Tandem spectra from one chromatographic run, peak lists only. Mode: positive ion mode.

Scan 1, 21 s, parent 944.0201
941.066 87
833.590 63
813.767 85
792.578 65
788.868 98
779.051 89
768.588 63
760.856 83
730.438 98
706.976 76
675.978 63
586.984 70
574.883 65
539.687 96
489.287 100
478.771 80
182.079 96
152.034 65

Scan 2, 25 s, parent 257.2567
240.166 56
239.156 100
238.052 26
231.173 73
217.271 32
215.175 66
197.133 98
195.906 53
195.179 60
188.944 76
184.036 52
171.061 63
168.929 55
117.094 37
114.987 74
95.090 87

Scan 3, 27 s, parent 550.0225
539.502 33
539.015 27
538.985 25
538.500 83
538.010 22
529.986 24
529.491 58
527.496 36
526.996 100
517.981 44
508.996 35
460.543 22
453.951 21
449.995 22
389.797 22
252.936 22
117.964 29
115.959 62

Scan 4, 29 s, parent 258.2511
258.252 100
243.124 25
240.040 15
239.153 29
235.022 20
234.285 22
223.052 27
221.035 15
219.948 28
218.881 23
217.990 39
216.124 37
139.108 41
134.975 23
133.089 32
117.092 28
111.113 25
97.967 26

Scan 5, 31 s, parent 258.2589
243.141 100
242.913 46
238.046 56
230.070 69
218.934 45
200.850 40
196.092 44
187.996 39
185.985 48
176.132 40
174.110 43
168.898 37
159.098 36
145.117 47
131.964 42
115.025 35
107.091 42
92.001 34

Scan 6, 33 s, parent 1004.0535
946.037 17
945.976 16
944.997 65
944.654 17
944.086 18
943.990 100
943.443 18
923.005 15
839.796 19
818.850 17
799.918 16
775.401 21
766.053 20
759.222 25
729.261 17
587.699 15
259.966 21
157.083 20

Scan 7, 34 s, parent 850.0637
820.633 4
808.994 30
807.995 100
804.800 21
794.704 21
794.171 10
755.777 24
732.818 27
726.239 30
683.517 24
607.414 30
549.990 36
531.196 35
514.023 38
487.278 5
345.184 33
265.781 4
157.086 27

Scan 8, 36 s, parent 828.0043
825.957 100
737.982 19
736.124 14
693.955 18
505.258 16
478.832 20
478.275 14
469.921 16
449.929 17
356.861 14
336.013 16
263.905 29
262.816 16
245.943 14
245.886 15
152.029 16
149.943 15
98.981 15

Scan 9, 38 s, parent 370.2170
367.209 50
360.876 93
352.192 63
317.813 17
313.855 82
311.166 80
292.868 42
284.835 82
282.908 53
268.819 58
232.837 50
212.214 100
204.880 72
164.160 68
161.049 55
123.122 75

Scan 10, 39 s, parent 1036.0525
972.949 54
944.978 31
944.110 31
943.990 100
918.537 33
907.940 49
906.274 54
828.766 32
683.049 31
678.438 48
565.953 44
526.674 35
526.511 40
420.013 56
317.937 37
226.276 35
115.088 44
112.067 45

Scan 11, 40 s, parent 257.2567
242.051 44
219.140 48
196.154 36
183.848 82
183.170 22
175.149 24
174.951 76
174.131 62
173.973 74
171.137 94
160.907 92
131.106 68
123.122 100
121.059 92
117.090 88
107.087 94

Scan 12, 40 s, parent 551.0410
528.517 48
526.992 100
517.995 82
515.495 55
508.989 50
472.981 63
471.994 46
454.096 52
452.989 44
432.018 47
389.310 53
352.973 48
344.958 57
257.926 52
236.960 45
229.917 43
133.967 55
115.961 82

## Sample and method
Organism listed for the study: Homo sapiens
Mass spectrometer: maXis
Title: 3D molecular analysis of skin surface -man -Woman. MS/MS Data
